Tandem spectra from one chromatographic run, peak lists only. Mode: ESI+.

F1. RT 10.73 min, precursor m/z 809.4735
LARGE, > 15 %: [809.4680]
SMALL, ≤ 15 %: [651.3369 154.9673 263.0908 185.0827 482.7807 526.1475 265.0733 709.3452 685.0664 413.2690 220.1104 539.4612 627.4579]

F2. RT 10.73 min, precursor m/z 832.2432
LARGE, > 15 %: [355.0706 239.0933 299.0610 359.0309 357.0739 147.0590 356.0790 341.0146 415.0212 285.0205 418.0612 489.0552 223.0656 430.0826]

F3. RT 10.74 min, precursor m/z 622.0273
LARGE, > 15 %: [622.0339]
SMALL, ≤ 15 %: [540.0085 558.0132 478.0017 475.9984 413.9724 455.9878 393.9672 353.9616 411.9831 289.9404 311.9478 415.9655 351.9603]

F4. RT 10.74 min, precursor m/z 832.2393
LARGE, > 15 %: [355.0686 221.0876 341.0221 300.0515 299.0500 429.0735 281.0500 370.1099 225.0382 416.0133 400.9785 684.4475 357.0750 359.0289]

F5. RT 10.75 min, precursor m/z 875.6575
LARGE, > 15 %: [875.6683]
SMALL, ≤ 15 %: [511.1490 233.1917 814.5577 810.4431 850.0541 806.0624 357.1823 376.9862 762.5828 570.9824 391.9748 607.2057 873.2225]

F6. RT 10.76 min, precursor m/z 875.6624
LARGE, > 15 %: [875.6565]
SMALL, ≤ 15 %: [873.0578 809.4971 872.6145 424.1059 674.9609 411.1366 771.4813 806.0477 834.0422 873.1684 862.0526 195.0710 873.4949]

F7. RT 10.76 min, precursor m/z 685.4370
LARGE, > 15 %: [685.4369 341.0175 356.0646 359.0290 221.0809 342.0179 360.0204 283.0369 429.0935]
SMALL, ≤ 15 %: [564.3671 362.9152 226.0196 281.0401 302.9612]

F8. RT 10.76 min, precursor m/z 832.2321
LARGE, > 15 %: [355.0708 299.0622 357.0722 429.0811 577.1200 223.0818]
SMALL, ≤ 15 %: [373.0769 504.1052 356.0453 360.0193 490.0695 787.4006 221.0905 239.0993]

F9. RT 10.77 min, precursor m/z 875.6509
LARGE, > 15 %: [466.1028 593.2927 873.6147 810.4888 269.8275 594.3063 605.0688 329.2123 873.0989 461.0105 749.0154 301.1604 661.0392 810.5752]

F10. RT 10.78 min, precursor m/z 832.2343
LARGE, > 15 %: [355.0667 221.0830 683.4410 225.0502 787.4744 503.1164 450.0259 356.0678 707.1183 684.4173 791.9644]
SMALL, ≤ 15 %: [239.0916 792.9597 611.0934]

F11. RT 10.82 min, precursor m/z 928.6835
LARGE, > 15 %: [747.4789 868.6400 158.9534 653.0580 868.6826 317.1586 720.9859 650.1235 926.6660 840.9570 661.2725 197.9848 360.1216 786.9805]

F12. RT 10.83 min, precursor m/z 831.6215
LARGE, > 15 %: [267.0802 787.4648 355.0637 285.0995 265.0548 788.4971 828.1529 708.8801 239.0883 584.2808 683.4506 350.9549 733.4575 626.1137]

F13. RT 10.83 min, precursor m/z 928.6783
LARGE, > 15 %: [928.6827 926.6508 926.7026]
SMALL, ≤ 15 %: [304.1539 322.1404 843.5829 203.1147 248.9405 227.0447 350.1402 347.0508 556.9229 108.1133 814.5593]

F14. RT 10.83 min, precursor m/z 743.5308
LARGE, > 15 %: [743.5215 741.4951 172.9840 577.3672 741.1436 439.2906 408.3000 511.0023]
SMALL, ≤ 15 %: [406.3408 493.0259 414.9579 268.8212 365.0315 235.9924]

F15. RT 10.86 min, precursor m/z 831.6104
LARGE, > 15 %: [831.6104 267.0856 557.2782 788.4822 265.0666 266.0676]
SMALL, ≤ 15 %: [177.0899 128.9498 721.5044 175.0435 766.4965 356.0747 247.0649 720.4877]

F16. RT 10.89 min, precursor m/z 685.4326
LARGE, > 15 %: [133.9823 281.0673 230.0322 107.9616 303.0368 164.0320 206.0456 455.0535 341.0526 577.4311 240.0860 117.9583 239.0927 551.2220]

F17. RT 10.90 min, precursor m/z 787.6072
LARGE, > 15 %: [785.5880 785.6273 762.4979 204.0687 391.9517 517.0289 730.9744 739.3909 141.0551 458.1916 511.0450 352.0669 195.0108 744.4669]

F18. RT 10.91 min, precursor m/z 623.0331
LARGE, > 15 %: [540.0070 558.0004 541.0218 477.9898 393.9865 455.9848 331.9738]
SMALL, ≤ 15 %: [394.9499 395.9503 287.9435 269.9284 290.9409 415.9748 413.9623]

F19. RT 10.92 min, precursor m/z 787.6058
LARGE, > 15 %: [787.6050 785.5143]
SMALL, ≤ 15 %: [226.9536 784.1658 107.9686 220.9113 122.0743 457.1307 389.1925 605.2418 349.1537 125.0737 263.1224 180.1019]

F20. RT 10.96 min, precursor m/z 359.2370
LARGE, > 15 %: [115.9623 117.9564 357.1904 119.9611 255.1457 184.0450 236.8575 249.9989 95.0841 145.0644 291.1295 258.1481 167.0193 303.1667]

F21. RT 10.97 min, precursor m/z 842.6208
LARGE, > 15 %: [842.6250 730.4874 477.3036 839.0354 728.3939 471.9923]
SMALL, ≤ 15 %: [840.5792 279.1258 580.1226 728.8161 158.9629 738.6782 197.9779 469.1919]

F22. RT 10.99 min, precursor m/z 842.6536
LARGE, > 15 %: [842.6451 840.6298 730.5502 226.9512]
SMALL, ≤ 15 %: [269.1808 756.4769 158.9640 282.9896 822.8215 731.6990 785.5781 397.0043 486.2503 731.4916]

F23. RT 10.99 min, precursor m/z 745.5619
LARGE, > 15 %: [745.5591 633.4268 743.5606 743.5803 521.2978]
SMALL, ≤ 15 %: [634.4432 635.4507 306.9797 179.0112 522.3694 99.8925 633.3124 421.0625 372.9671]

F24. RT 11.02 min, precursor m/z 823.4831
LARGE, > 15 %: [823.4809]
SMALL, ≤ 15 %: [243.3032 210.0824 278.1251 318.9831 337.1226 101.0698 410.9360 523.8983 536.9501 819.5399 176.9892 353.0456 175.9576]

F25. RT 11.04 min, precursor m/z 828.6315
LARGE, > 15 %: [391.2787 824.4902 392.2856 391.2333 194.1251 222.1563 351.1933]
SMALL, ≤ 15 %: [279.1734 227.1599 207.1317 349.2222 562.2513 267.1747 175.0420]

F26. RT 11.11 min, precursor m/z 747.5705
LARGE, > 15 %: [747.5762]
SMALL, ≤ 15 %: [635.4539 523.3321 636.4375 745.5406 636.4836 524.2877 744.4186 681.2206 634.4421 183.9547 523.4712 744.7866 635.5892]

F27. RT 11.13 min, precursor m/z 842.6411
LARGE, > 15 %: [842.6429 840.6251 840.6688]
SMALL, ≤ 15 %: [473.9788 730.5287 773.5513 322.9836 262.1464 661.4625 169.0605 378.2599 540.1749 444.2597 469.3628]

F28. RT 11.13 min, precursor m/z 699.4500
LARGE, > 15 %: [699.4556 369.2907 164.1185]
SMALL, ≤ 15 %: [569.0336 132.9883 560.4948 633.5833 229.0594 283.0390 697.4476 593.3002 331.1497 370.2165 314.9342]

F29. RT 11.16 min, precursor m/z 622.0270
LARGE, > 15 %: [622.0271]
SMALL, ≤ 15 %: [540.0137 558.0110 413.9698 475.9757 393.9902 455.9904 331.9579 290.9272 415.9590 288.9215 541.0135 619.4152 103.0059]

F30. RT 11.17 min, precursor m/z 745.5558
LARGE, > 15 %: [745.5556 633.4294 635.4567]
SMALL, ≤ 15 %: [636.4521 634.4378 743.5742 524.3231 347.1761 702.4847 523.3363 360.1022 724.8296 241.0605 477.3065]

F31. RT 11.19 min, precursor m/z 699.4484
LARGE, > 15 %: [699.4520]
SMALL, ≤ 15 %: [148.9882 579.5340 205.0484 653.4457 637.0245 671.1658 533.1556 313.1779 158.9658 611.4000 203.0188 446.8953 629.4042]

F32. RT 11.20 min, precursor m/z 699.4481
LARGE, > 15 %: [699.4547]
SMALL, ≤ 15 %: [447.2392 289.1491 697.3107 352.0361 243.0184 132.9775 497.0167 387.2269 561.2667 575.0231 570.0283 602.3746 364.2164]

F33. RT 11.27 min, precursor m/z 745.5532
LARGE, > 15 %: [745.5601 633.4383 743.5170 635.4430 634.4316]
SMALL, ≤ 15 %: [609.5944 171.0133 521.3027 631.0408 700.4529 211.0441 459.3228 742.4906 681.2695]

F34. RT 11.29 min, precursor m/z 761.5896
LARGE, > 15 %: [761.5865 207.1257 759.5437 341.0191 608.4759 325.2209 651.5025 217.1463 279.1993 491.1570 625.2778 183.9521 299.2329]
SMALL, ≤ 15 %: [101.0603]

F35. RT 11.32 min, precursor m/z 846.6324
LARGE, > 15 %: [846.6401]
SMALL, ≤ 15 %: [226.9454 149.0483 604.4603 828.4526 373.2505 758.0435 844.0668 818.6181 158.9825 221.0904 356.1610 318.8712 843.6479]

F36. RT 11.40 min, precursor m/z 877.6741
LARGE, > 15 %: [173.0803 222.9774 873.1995 362.1911 591.5251 343.0919 226.9549 355.1026 875.6575 467.0765 578.4195 706.5221 492.8993 726.3524]

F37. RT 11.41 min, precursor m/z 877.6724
LARGE, > 15 %: [172.9846 451.3095 209.0762 705.0239 831.9771 672.4456 540.9741 477.8986 622.2339 316.9745 642.7766 251.0063 808.6955 475.0605]

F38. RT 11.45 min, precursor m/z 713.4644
LARGE, > 15 %: [713.4732]
SMALL, ≤ 15 %: [259.1148 644.9322 320.1141 363.9339 261.0698 645.5543 711.9310 324.9964 379.2001 457.2287 173.0761 226.9570 435.1640]

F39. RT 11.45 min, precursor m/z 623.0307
LARGE, > 15 %: [623.0219 540.0092 558.0127 477.9811 373.9639 415.9718 413.9713 331.9565 475.9839 309.9437]
SMALL, ≤ 15 %: [393.9508 332.9720 110.1032 540.1424]

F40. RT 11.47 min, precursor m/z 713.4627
LARGE, > 15 %: [713.4647]
SMALL, ≤ 15 %: [439.1634 711.5413 547.0028 221.9348 711.4399 421.1765 622.4603 695.4534 645.4968 386.9108 575.3963 276.0891 479.0805]

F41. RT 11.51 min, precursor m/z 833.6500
LARGE, > 15 %: [833.6445]
SMALL, ≤ 15 %: [699.4657 719.9106 694.9753 830.0373 172.8612 326.1384 774.0946 239.0903 343.0115 769.2951 543.0590 792.9937 559.5209]

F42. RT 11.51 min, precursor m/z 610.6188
LARGE, > 15 %: [282.2802 310.3111 327.3371 309.3280 299.3076 311.3152 281.2955 283.2713 608.6966 337.1259 341.0238]
SMALL, ≤ 15 %: [227.0954 446.0482 328.3412]

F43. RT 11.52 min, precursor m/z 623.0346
LARGE, > 15 %: [540.0060 475.9933 477.9939 558.0189 457.9785 541.0064 415.9720 455.9903 540.0737 269.9387 620.4042 413.9846]
SMALL, ≤ 15 %: [241.1435 264.9732]

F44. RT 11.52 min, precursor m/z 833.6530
LARGE, > 15 %: [833.6486]
SMALL, ≤ 15 %: [309.2760 513.3741 768.0408 266.9865 527.0005 212.1208 323.0482 831.6199 598.1774 690.4581 243.9359 378.8812 385.0420]

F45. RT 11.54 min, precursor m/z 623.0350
LARGE, > 15 %: [623.0302 540.0010 455.9889 558.0118 393.9759 477.9881 351.9480 457.9912 423.1291]
SMALL, ≤ 15 %: [346.1983 352.9410 304.9688 415.9653 329.9503]

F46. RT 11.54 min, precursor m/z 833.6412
LARGE, > 15 %: [833.6501]
SMALL, ≤ 15 %: [298.9767 265.1062 213.0167 579.1937 699.4635 409.3109 466.0310 571.0291 158.9590 832.0401 309.2663 452.2676 422.9837]

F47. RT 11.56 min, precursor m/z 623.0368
LARGE, > 15 %: [540.0063 477.9805 558.0027 475.9895 267.9405 393.9734 353.9496 435.9761 331.9484 456.0149 248.9684 394.0237 415.9808]
SMALL, ≤ 15 %: [204.9818]

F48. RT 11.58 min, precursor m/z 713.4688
LARGE, > 15 %: [713.4720]
SMALL, ≤ 15 %: [147.0643 505.0146 356.9972 710.1890 167.9985 439.1538 711.1804 121.1023 238.9497 669.5958 190.9549 436.1955 283.2732]

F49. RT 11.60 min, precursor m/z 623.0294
LARGE, > 15 %: [540.0040 623.0311 477.9897 558.0143 478.9707 351.9775 558.0531 393.9847 353.9568 333.0034 402.0839 186.9634 289.9533 395.9630]

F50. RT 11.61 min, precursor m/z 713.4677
LARGE, > 15 %: [713.4678]
SMALL, ≤ 15 %: [574.8809 354.1633 509.0210 198.9562 163.0366 267.1629 289.1140 413.1179 710.6083 546.1197 455.8771 151.1545 452.9113]

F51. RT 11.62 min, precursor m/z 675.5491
LARGE, > 15 %: [675.5472 673.5518 564.4393 562.4130 371.2403 265.1877 563.4163 469.2736]
SMALL, ≤ 15 %: [537.0351 226.9430 673.2768 268.8021 381.0970 673.4176]

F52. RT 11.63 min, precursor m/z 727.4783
LARGE, > 15 %: [727.4779 725.4872 725.8414 120.9694]
SMALL, ≤ 15 %: [685.4349 229.1447 343.0603 725.1830 153.0532 333.1284 190.9716 204.9196 685.0349 162.9943]

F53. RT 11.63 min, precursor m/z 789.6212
LARGE, > 15 %: [789.6313 298.9637]
SMALL, ≤ 15 %: [445.1870 709.3795 540.8864 704.5067 710.3773 308.8315 440.1504 406.2840 556.3854 615.5109 158.9858 162.0539]

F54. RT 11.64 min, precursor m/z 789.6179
LARGE, > 15 %: [789.6234 101.0686]
SMALL, ≤ 15 %: [255.0589 711.3820 542.8996 195.0053 324.1685 598.9647 399.0791 753.3240 709.3699 568.9420 753.4026 279.0721]

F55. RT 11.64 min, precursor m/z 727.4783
LARGE, > 15 %: [727.4823 725.4661 685.4337 725.8390 725.1580]
SMALL, ≤ 15 %: [686.4679 403.0135 349.0709 587.5596 512.2361 686.4225 237.9330 219.0615 512.1504]

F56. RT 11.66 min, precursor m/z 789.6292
LARGE, > 15 %: [789.6282 786.9706 322.0201 191.0658]
SMALL, ≤ 15 %: [215.9715 649.2859 786.0325 709.3925 685.4490 746.5258 747.0312 555.0853 591.2302 787.3272]

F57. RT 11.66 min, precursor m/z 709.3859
LARGE, > 15 %: [327.1012 595.0048 692.5059 706.1294 495.2626 497.2823 664.4716 707.3574 646.9441 158.9690 306.1247 440.2008 518.9744 575.1801]

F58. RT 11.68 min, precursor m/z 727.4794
LARGE, > 15 %: [727.4828 685.4445]
SMALL, ≤ 15 %: [725.4924 245.1040 557.0617 158.9654 226.9531 410.9148 725.4224 164.0160 204.9067 279.1462 686.4438 355.1374]

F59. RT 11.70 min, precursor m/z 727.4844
LARGE, > 15 %: [725.4645 525.3337 724.8127 640.3434 233.2227 316.9263 675.8717 226.9597 686.4434 217.1018 455.0740 668.8809 483.1777 686.9558]

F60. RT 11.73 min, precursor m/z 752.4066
LARGE, > 15 %: [713.4662 710.3848 709.3719 709.4241 711.3782 714.4695 712.3960 705.4981 709.2151 579.3586 565.3363 711.3345 750.2712 692.2937]

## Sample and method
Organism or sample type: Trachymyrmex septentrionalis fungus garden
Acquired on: maXis
Study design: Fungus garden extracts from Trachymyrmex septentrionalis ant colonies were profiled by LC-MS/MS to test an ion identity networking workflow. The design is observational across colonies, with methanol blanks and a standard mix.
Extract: dichloromethane-methanol 2:1
Material: fungus garden
Latitude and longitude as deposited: 34.39 N, 79.00 W
Method: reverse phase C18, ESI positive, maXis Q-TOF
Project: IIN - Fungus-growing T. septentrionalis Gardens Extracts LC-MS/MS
